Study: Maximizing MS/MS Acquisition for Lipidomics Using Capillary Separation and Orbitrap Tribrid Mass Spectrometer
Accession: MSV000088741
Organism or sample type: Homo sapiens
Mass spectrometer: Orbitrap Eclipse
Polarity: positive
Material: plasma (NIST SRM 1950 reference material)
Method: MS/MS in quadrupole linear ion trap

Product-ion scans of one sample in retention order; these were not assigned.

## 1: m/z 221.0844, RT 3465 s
209.0460   10
204.8790   3
176.9670   5
163.1451   4
148.9771   100
121.0591   4
109.0410   3
107.0110   3
95.0011   4
92.9720   14
91.0760   20
75.0561   11
73.0450   24
69.0540   3

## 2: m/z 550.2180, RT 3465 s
372.1060   46
302.0131   32
301.0040   32
299.0710   37
241.0370   97
240.1230   59
239.1080   100
227.1020   45
226.0020   35
225.0480   38
223.1220   67
222.1280   68
221.2420   60
148.9670   63

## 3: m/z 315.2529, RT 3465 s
259.7570   32
224.9761   45
216.1470   36
203.9101   43
203.1111   68
149.9931   43
140.1200   53
102.1371   49
93.1190   36
91.0241   64
82.0530   37
81.0280   38
57.9730   35
56.9490   100

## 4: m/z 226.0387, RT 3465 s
85.0020   4
83.0530   54
72.9930   21
56.9750   3
54.9831   100

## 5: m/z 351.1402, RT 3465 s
323.0160   6
273.0990   4
249.1110   5
246.0210   8
229.0251   5
228.0930   100
219.0721   5
199.9911   5
170.9380   4
121.0871   5
101.0390   56
99.0540   4
73.0460   4
59.0340   6

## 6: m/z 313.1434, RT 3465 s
226.0540   57
225.1280   32
203.0961   100
185.0310   30
151.0510   34
149.0011   67
139.1130   99
121.0171   47
97.0480   26
92.0900   49
91.0260   97
81.0360   61
71.0130   32
56.9601   36

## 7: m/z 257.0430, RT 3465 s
201.1311   38
183.1840   28
142.0941   56
140.9900   23
136.1670   24
121.0410   30
95.0741   38
89.1141   24
85.0110   29
83.0040   35
71.0331   50
68.9880   44
56.9540   100
55.0080   41

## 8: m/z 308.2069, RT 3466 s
290.1301   29
215.0940   11
214.0641   12
206.0770   18
172.9021   24
147.0801   12
120.9951   25
100.9450   100
95.0190   16
90.9961   13
72.9470   12
71.0770   19
58.9701   56
56.9450   35

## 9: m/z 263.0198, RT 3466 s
246.1610   19
236.1461   19
222.0170   100
217.8721   39
206.1040   12
204.1620   43
203.7800   16
165.8811   10
161.8521   23
134.1000   12
115.0270   11
112.9730   11
80.9061   9
68.9730   13

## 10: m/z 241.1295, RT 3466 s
223.0910   100
197.2100   31
125.0881   30
121.0110   54
104.9741   58
100.1331   30
97.0870   51
94.9741   41
83.0690   72
81.0230   26
73.0090   29
68.9621   80
56.9711   79
54.9211   70

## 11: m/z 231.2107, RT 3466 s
212.8331   36
203.1350   32
174.9170   33
156.9250   43
149.1210   37
147.1761   36
145.0610   36
143.0100   47
129.0450   37
121.0840   100
94.9671   41
81.0490   51
68.9320   39
55.0641   42

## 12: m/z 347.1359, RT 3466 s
329.1250   23
286.7960   30
264.9680   21
262.8720   34
253.1871   19
244.1851   20
223.9090   100
216.7850   34
163.0880   33
109.0270   22
98.9820   47
70.9300   30
70.0750   19
56.9990   20

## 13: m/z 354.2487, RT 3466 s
318.2520   6
309.3560   8
268.1871   7
174.9121   6
162.0640   6
159.1371   6
102.9890   18
100.9660   6
88.0840   14
87.0620   100
85.0211   6
73.0880   6
58.9421   48
57.0230   6

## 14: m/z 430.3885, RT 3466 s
359.8740   100
359.0450   34
326.0191   12
225.8411   9
206.0020   9
205.0250   11
204.0180   15
185.0670   13
167.9470   9
99.0491   24
90.9211   16
86.0981   11
72.9820   11
70.9580   15

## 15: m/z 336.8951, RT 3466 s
334.9011   15
319.3270   38
309.1490   24
308.7271   67
290.8630   50
261.2780   16
259.1720   20
249.1601   21
212.8310   17
209.2341   21
184.9031   28
151.0341   44
87.0360   100
58.9631   68

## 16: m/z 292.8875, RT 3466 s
275.3140   11
251.8100   5
234.0301   9
222.0530   7
217.1410   5
209.1800   13
148.9221   21
138.9930   7
135.1651   8
123.1440   14
101.8850   12
100.9271   100
83.9721   6
58.9590   24

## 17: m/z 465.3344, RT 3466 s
447.1380   33
432.4081   21
431.9420   42
361.9880   100
361.2040   38
360.8540   35
360.2800   30
344.8390   11
344.3361   10
343.8000   12
343.0990   14
167.0060   14
122.9920   12
56.9990   18

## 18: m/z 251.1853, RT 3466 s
235.1390   75
234.1210   20
228.8071   17
224.0830   54
210.1560   14
208.0330   44
201.0130   31
198.0051   17
196.0140   71
148.9661   27
101.0421   14
99.0950   43
59.0170   100
56.9270   62

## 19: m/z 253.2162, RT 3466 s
229.7590   19
228.9771   44
197.0951   60
179.0200   36
141.1320   95
123.0050   27
98.8550   100
97.0720   19
85.0560   20
83.0250   21
81.1080   24
68.9701   16
58.9450   20
55.0161   19

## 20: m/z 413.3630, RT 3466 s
395.2861   21
390.7670   26
327.0740   25
301.1110   100
201.0080   19
188.9030   24
171.0100   21
147.0680   31
129.0050   77
111.0690   91
84.9960   62
83.0181   19
71.0060   63
56.9530   44

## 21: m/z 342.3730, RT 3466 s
324.2360   6
258.1431   6
246.1530   4
147.1460   4
100.0031   27
99.0090   100
91.9951   5
91.0070   15
85.0571   5
74.0390   6
72.9840   23
71.0340   6
56.9950   14
54.9650   11

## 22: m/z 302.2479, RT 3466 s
213.1030   17
141.0040   7
99.0711   100
81.0130   3

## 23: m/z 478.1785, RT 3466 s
371.2030   100
301.0340   74
299.0870   38
297.1140   93
241.0410   75
240.2781   30
238.9460   67
227.0480   85
225.0250   64
223.0170   72
221.0430   58
166.9570   68
150.9950   30
149.0350   61

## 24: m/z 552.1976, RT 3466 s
371.1150   56
301.0031   31
298.9520   23
297.0530   37
241.0251   83
240.0240   40
239.0231   100
227.0340   34
225.0590   52
223.1600   46
222.0591   20
221.1310   72
167.0470   24
149.0020   21

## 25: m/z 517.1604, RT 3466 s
500.4361   6
374.2580   7
368.7930   6
358.9621   16
354.9880   15
295.1760   5
285.2141   12
275.1860   4
239.0031   69
227.1060   5
224.9780   100
221.0801   51
91.1290   14
72.9330   6

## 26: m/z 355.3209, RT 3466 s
284.9900   100
268.9670   23
266.9391   3
91.0450   60
73.0820   65
57.0271   3

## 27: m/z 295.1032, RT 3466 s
284.0280   22
255.9030   15
228.8860   14
228.0260   100
227.1431   25
226.2660   28
225.8420   48
135.1100   20
98.9940   34
91.0650   22
84.0710   15
72.9891   14
57.0270   23
54.9351   51

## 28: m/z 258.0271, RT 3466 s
229.9600   55
223.2070   39
217.0170   76
216.0671   64
214.8901   41
204.8060   29
187.0780   32
170.0021   32
159.9610   34
122.9601   66
105.0451   49
84.9821   54
57.9320   100
56.9511   48

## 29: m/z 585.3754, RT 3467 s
577.0050   94
539.9510   71
513.8250   61
473.2231   58
370.9680   52
354.3540   100
325.1800   79
307.2510   54
290.9270   89
262.9240   51
207.8730   51
202.1750   85
102.0370   67
64.9000   91

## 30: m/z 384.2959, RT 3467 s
328.3340   21
287.1470   15
243.0720   23
223.1480   13
217.1410   22
193.1000   23
175.0840   13
157.9010   16
115.1370   17
111.0571   25
97.0350   15
81.1120   26
58.9611   100
56.9751   22

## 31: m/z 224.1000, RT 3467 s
224.0970   100
209.9010   7
206.0251   8
196.1771   11
178.0681   6
168.0531   13
160.0731   5
149.9130   37
149.0140   21
92.1181   7
86.0590   7
74.9700   5
74.0800   13
72.9720   17

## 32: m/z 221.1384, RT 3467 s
207.0601   4
179.1440   3
161.0231   4
137.0010   4
95.0891   4
91.0940   100
74.9781   5
73.0141   95

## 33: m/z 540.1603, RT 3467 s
483.2420   24
453.8831   36
448.3130   26
418.9260   40
416.9801   27
302.9410   100
302.0401   37
301.2280   36
300.9260   46
299.1190   91
282.9911   33
282.0560   26
168.7950   28
149.1560   27

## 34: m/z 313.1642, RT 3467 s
226.1530   4
225.1290   57
149.9801   28
148.9921   52
99.0181   9
92.0050   61
90.9901   100
81.0620   29
57.0070   4
54.8970   44

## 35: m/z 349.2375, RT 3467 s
285.0920   10
229.2520   14
228.9111   14
226.1980   7
179.2180   7
172.9860   8
161.0250   7
148.9791   22
147.0860   100
135.1070   7
127.9680   9
85.1010   13
59.0081   12
56.9100   11

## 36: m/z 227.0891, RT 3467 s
83.0360   47
72.9491   17
68.9850   3
54.9331   100

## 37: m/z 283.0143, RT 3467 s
255.9700   4
212.0310   5
143.1060   100
142.0941   99
89.1251   21
88.0841   47
56.9520   4
54.9121   23

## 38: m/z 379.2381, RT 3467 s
343.0680   21
335.0791   30
320.1420   25
249.9840   100
232.2881   18
231.9050   70
227.1190   31
184.9470   20
174.1280   21
165.0700   21
148.0510   26
138.8180   23
128.9980   41
69.0980   25

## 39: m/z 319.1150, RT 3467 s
308.9780   8
301.2470   13
242.0920   8
225.0031   20
218.8331   10
163.0940   9
135.1200   10
123.0350   11
120.9930   35
109.0960   10
107.0170   11
98.9840   100
97.0851   9
88.0400   8

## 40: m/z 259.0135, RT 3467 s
241.0411   56
216.9630   55
215.1541   72
212.8650   74
185.0600   54
139.0240   45
129.0111   100
111.1051   94
107.0790   53
100.9831   87
98.9660   62
83.0430   43
73.0630   47
56.9650   70

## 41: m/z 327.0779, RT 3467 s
310.1310   5
239.0800   100
233.1161   8
229.1190   4
226.8230   5
224.9300   26
221.2180   39
220.8701   26
172.0390   4
136.9550   4
98.9460   16
95.9980   5
73.0911   6
56.9540   7

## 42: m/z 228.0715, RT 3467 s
199.9830   23
144.1050   7
87.9421   14
86.8951   7
85.0251   9
84.0210   38
83.1021   43
81.0090   6
74.0230   12
72.9400   25
59.9910   18
56.8970   13
55.9400   51
54.9580   100

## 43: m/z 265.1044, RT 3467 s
223.1770   69
209.1881   63
204.9830   55
191.0950   96
177.0831   47
162.9151   73
149.1580   100
121.1260   69
108.9960   48
96.9521   61
83.0840   66
80.9570   73
69.0031   64
56.9831   61

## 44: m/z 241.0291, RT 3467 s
223.0240   98
213.1230   46
197.0500   75
123.0000   42
121.0791   46
114.0330   51
109.1090   67
105.0631   55
99.9770   51
95.0931   76
81.0230   40
68.9731   78
56.9501   100
54.9310   69

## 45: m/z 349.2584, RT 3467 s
330.9880   13
288.9181   9
281.0730   6
247.8480   6
228.8490   26
162.9911   13
148.9950   28
147.0020   100
114.1021   7
99.1230   15
85.0930   11
83.0700   7
81.0841   10
58.9080   15

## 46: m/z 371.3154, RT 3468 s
357.1160   37
355.0471   35
286.9670   100
285.9120   18
285.0500   26
129.0360   18
112.0560   13
111.0750   29
102.1260   12
93.1190   15
91.0460   43
74.9341   19
72.9741   59
71.0791   14

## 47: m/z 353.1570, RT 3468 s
351.0790   7
335.1091   16
325.0310   7
268.1601   9
230.2080   12
229.8490   13
218.9150   8
211.0621   8
100.0220   26
98.9870   100
71.0991   11
68.9711   8
56.9740   14
54.9641   7

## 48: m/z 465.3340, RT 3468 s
449.3150   16
433.4110   14
433.0810   30
393.7101   14
363.0110   100
361.9241   26
344.9041   45
270.1450   14
227.1770   19
223.0440   18
179.1071   27
148.9641   19
135.0080   15
69.0230   23

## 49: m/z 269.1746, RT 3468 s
99.0210   100
81.0091   5
57.0401   5
54.9001   29

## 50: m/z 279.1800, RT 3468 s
207.1291   7
149.9850   65
148.9930   100
113.0811   3
101.0560   10
87.0211   4
82.9331   3
59.0020   6
56.9761   22

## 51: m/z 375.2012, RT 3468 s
358.9880   24
357.0640   37
318.9700   13
308.3130   16
270.7230   12
251.8820   18
201.1471   26
149.0141   12
134.9870   12
99.0200   100
84.0320   14
74.9891   13
73.0120   26
71.0080   14

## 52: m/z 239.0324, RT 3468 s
221.0840   100
133.1330   7
123.1110   14
119.1131   10
109.1111   12
104.9321   17
97.1100   8
95.1310   11
91.0940   38
88.9921   21
83.0450   7
81.0480   10
73.0070   45
56.9020   21

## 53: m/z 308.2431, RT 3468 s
290.9751   20
249.0260   14
230.9751   14
166.9131   18
156.9451   15
151.1750   12
128.9790   20
121.0510   31
100.9580   100
99.0401   16
88.9940   20
71.0790   15
58.9330   48
57.0060   85

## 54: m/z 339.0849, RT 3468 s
339.0840   100
294.3111   13
293.1700   9
244.0670   15
228.8130   10
226.1340   11
225.8011   8
198.0221   17
134.9851   8
124.9580   7
97.0610   10
91.0720   9
84.9680   10
72.9130   11

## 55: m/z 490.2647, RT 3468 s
473.0081   22
420.0580   58
403.0670   10
402.0970   14
401.7240   10
358.2171   15
357.3190   15
344.1270   11
343.7460   10
342.0360   12
331.3430   11
277.0460   10
166.8780   10
98.9810   100

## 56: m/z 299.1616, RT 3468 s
285.1360   11
283.0101   53
281.0131   100
240.0030   13
227.0710   19
210.9430   11
98.9480   14
97.0770   12
83.0760   14
80.9420   14
70.9290   11
68.9850   11
56.9430   29
54.9810   24

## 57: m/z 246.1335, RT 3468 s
235.9920   21
218.0160   88
163.9460   30
162.9740   18
161.9380   100
159.9990   37
146.0980   17
144.9151   17
133.9660   19
131.9471   31
119.1260   16
115.0721   77
113.9420   25
69.0050   46

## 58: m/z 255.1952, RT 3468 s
199.1490   20
149.0780   19
142.0700   53
135.0011   24
111.0911   27
109.0930   22
98.9870   43
97.1130   32
85.0300   34
83.0540   49
70.9650   37
68.9560   47
56.9830   100
54.9710   24

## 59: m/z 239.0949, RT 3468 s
221.9641   100
212.1271   9
193.8140   7
158.0561   21
132.9571   7
110.1061   8
106.0600   8
102.8720   7
94.9510   8
91.9650   21
91.0521   35
89.1261   6
72.9910   25
57.0391   15

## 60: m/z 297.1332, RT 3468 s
282.8980   6
281.0171   11
228.9300   17
226.9910   100
226.1310   12
225.1140   37
92.9800   8
91.0510   28
80.9680   9
72.9721   19
71.0330   8
69.0090   9
56.9480   15
54.9940   20

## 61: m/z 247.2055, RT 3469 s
229.1051   31
224.0120   100
219.0080   48
190.9901   29
175.0071   21
173.0610   21
162.9910   48
116.0320   20
115.0370   23
109.0090   25
100.0981   24
83.0350   22
68.9550   20
57.0511   42

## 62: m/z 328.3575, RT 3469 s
251.9850   5
239.0300   100
238.0831   5
234.0041   6
226.9581   7
225.0390   39
221.0660   87
98.8941   7
91.0240   8
90.0930   6
84.9740   7
82.9820   9
72.8940   5
57.0100   10

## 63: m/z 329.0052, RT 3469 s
269.9991   10
240.9900   22
225.2160   6
222.9030   7
219.2060   8
175.1091   9
161.0761   7
148.9990   46
126.9820   8
115.1060   6
98.9890   63
90.9850   100
72.1050   8
71.0640   7

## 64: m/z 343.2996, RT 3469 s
327.0630   18
243.1161   10
220.0270   100
211.1010   12
201.9881   61
162.9690   84
134.9791   11
115.0560   13
105.0640   53
100.0240   12
92.9690   15
91.0761   67
72.9910   41
57.0110   13

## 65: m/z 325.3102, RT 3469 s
279.1110   61
241.0450   30
233.2820   34
225.1041   53
184.1320   29
182.2010   38
111.0770   72
97.0300   51
85.0880   38
83.0110   64
71.0491   74
69.0130   75
58.9701   34
56.9520   100

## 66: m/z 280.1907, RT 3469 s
253.9131   3
234.1950   3
221.8241   3
206.9391   4
171.1571   4
149.9470   100
149.0420   82
112.8931   3
101.0771   4
88.0310   3
87.0271   6
58.9021   14
57.9120   5
56.9410   16

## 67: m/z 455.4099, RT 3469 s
446.0891   25
355.3040   38
244.1840   37
231.0820   100
201.1960   20
199.0810   35
195.1070   22
185.0360   34
166.9760   21
163.8560   25
163.0590   23
149.0450   52
84.0061   28
57.0100   20

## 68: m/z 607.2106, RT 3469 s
590.2781   42
475.2851   23
449.5061   22
299.1690   42
296.1271   20
240.0051   51
239.0830   100
226.9430   34
226.0060   60
225.0210   88
221.2041   99
167.0351   59
149.0170   29
90.9330   28

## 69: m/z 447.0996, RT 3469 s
361.0010   95
359.9790   18
359.0000   29
342.9750   15
226.9980   11
166.9600   16
149.0491   100
100.0980   8
99.0460   18
90.9960   20
85.0231   29
73.0040   25
71.0220   21
56.9630   25

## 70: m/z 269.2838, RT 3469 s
228.0021   18
210.1211   8
195.9561   6
189.2361   6
158.0780   29
135.1180   7
119.0770   7
100.1320   72
99.0700   100
88.0060   14
56.9800   40
55.9361   13
54.9450   47
45.9630   11

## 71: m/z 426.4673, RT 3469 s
408.9240   11
382.8090   13
349.1590   25
285.8740   12
270.9100   58
268.2660   19
229.0200   100
211.1430   13
210.1700   13
209.1971   14
111.0301   14
101.0590   24
88.9270   12
71.0861   15

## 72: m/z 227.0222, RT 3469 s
211.0820   4
151.0000   7
115.0191   10
114.0991   13
108.0571   15
104.9740   5
100.9851   6
100.0321   100
95.1140   9
88.0051   9
82.9660   9
71.0560   4
69.0500   19
54.9720   10

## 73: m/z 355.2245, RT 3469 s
284.9991   100
268.9831   19
90.9861   62
74.9890   4
72.9221   60

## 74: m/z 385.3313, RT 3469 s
298.9960   20
295.2120   12
261.9860   3
243.8620   8
239.0060   48
226.9581   17
225.0500   100
221.1080   40
167.0381   17
160.0040   10
148.9261   21
99.0040   13
91.0080   15
73.0090   18

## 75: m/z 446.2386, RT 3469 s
430.0250   11
359.9840   100
359.1110   44
342.0670   17
226.0420   7
225.0831   12
208.9171   7
204.2030   13
167.9300   11
166.9410   14
148.9680   15
99.0510   84
91.0370   29
73.0220   30

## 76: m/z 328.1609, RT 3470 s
328.1650   68
313.1290   3
310.0440   3
238.9581   100
234.0601   3
233.0220   6
224.9690   38
220.9361   37
163.8141   3
98.9260   20
91.1141   11
73.0470   7
71.0040   3
57.0700   4

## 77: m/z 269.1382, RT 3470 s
233.0930   6
228.0230   15
207.7681   8
197.9250   10
157.9960   17
135.1791   6
100.0880   59
99.0540   100
87.9920   9
81.0240   7
58.8910   8
56.9670   12
55.9260   8
54.9680   33

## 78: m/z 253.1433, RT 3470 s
235.0560   30
225.1291   15
197.0910   62
141.0130   43
123.0861   18
109.1381   18
99.0340   100
97.1351   18
95.0280   20
85.0170   24
81.0020   26
68.9470   14
58.9020   14
56.9040   40

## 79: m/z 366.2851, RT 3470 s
331.3470   43
324.1381   30
322.3770   18
281.7920   20
156.8201   24
120.0291   29
117.0660   20
101.0031   100
98.9871   25
89.0670   19
88.0840   24
59.9951   19
58.9401   86
56.9860   84

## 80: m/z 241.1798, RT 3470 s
223.1001   100
213.0630   40
185.0940   52
167.0591   38
157.0720   63
114.0171   41
111.1100   58
109.0300   46
105.0060   61
97.0421   48
82.9730   67
70.9660   46
68.9490   89
56.9120   93

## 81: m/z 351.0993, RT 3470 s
333.2211   5
322.9341   9
249.1290   7
230.9981   10
228.0590   100
161.0071   6
154.8550   5
151.0420   5
145.0080   5
142.9541   5
110.9900   9
101.1190   71
59.0391   13
56.9841   6

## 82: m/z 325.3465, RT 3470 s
307.0251   14
297.0720   18
195.1810   16
171.0091   15
123.0940   23
111.0630   32
109.0880   22
97.0291   20
85.0820   42
83.0610   38
80.9710   19
69.0840   14
56.9330   100
54.9760   20

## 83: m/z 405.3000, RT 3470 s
315.9650   23
301.9550   22
300.9791   26
298.1310   38
241.3051   54
240.2141   25
228.2670   44
227.9210   36
227.0331   78
225.0071   29
150.9861   29
148.9780   72
71.0990   100
57.0490   51

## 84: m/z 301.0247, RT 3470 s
283.1010   14
260.0080   15
256.8940   14
254.8520   25
242.0210   100
218.7680   22
216.0941   28
215.1490   28
211.0031   23
173.0760   15
126.1070   20
99.0590   14
85.0011   14
54.9600   15

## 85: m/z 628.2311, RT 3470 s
605.4010   35
301.1380   35
299.7971   51
298.2540   39
297.2681   32
296.1060   41
295.1031   29
241.9480   54
241.1090   100
239.0991   55
226.9960   73
225.0910   37
224.0551   30
223.1181   89

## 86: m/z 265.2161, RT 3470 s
247.2420   30
246.9361   23
223.2100   25
177.0871   33
164.9860   27
149.0730   52
144.9061   31
139.1471   22
125.0770   29
121.0330   31
97.0711   26
94.9380   25
84.9811   25
57.0300   100

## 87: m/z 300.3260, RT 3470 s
282.9700   27
281.9810   63
247.2041   34
240.1120   35
170.9450   32
132.9921   34
115.1320   44
110.9971   44
89.0720   49
86.0560   31
81.0251   32
71.0480   100
68.9490   29
57.0080   60

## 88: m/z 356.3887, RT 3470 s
338.3101   12
285.9011   100
285.3040   17
284.9530   25
269.8530   14
249.1350   23
177.0971   13
91.9450   24
91.0350   94
85.0891   12
73.9720   22
73.0421   69
70.9370   18
56.9100   43

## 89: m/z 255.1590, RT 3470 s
236.9831   26
142.0851   21
135.0900   22
123.0471   22
114.1050   25
108.9920   19
106.9671   21
99.0270   31
94.9990   23
84.9451   33
82.9920   25
69.0410   38
56.9810   100
54.9450   33

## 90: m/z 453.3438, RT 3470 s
435.2180   100
408.3411   67
396.1581   48
389.8321   51
357.8921   51
336.9580   66
305.0430   41
294.7760   86
277.0860   47
226.2800   55
209.0280   52
187.1721   54
138.9980   57
120.8780   47

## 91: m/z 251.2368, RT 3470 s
233.2961   6
232.9720   7
191.1770   4
175.0510   3
162.8940   3
153.0160   11
149.0620   29
133.0570   4
120.0050   9
105.0730   4
99.0040   17
94.9471   14
58.9170   100
56.9380   12
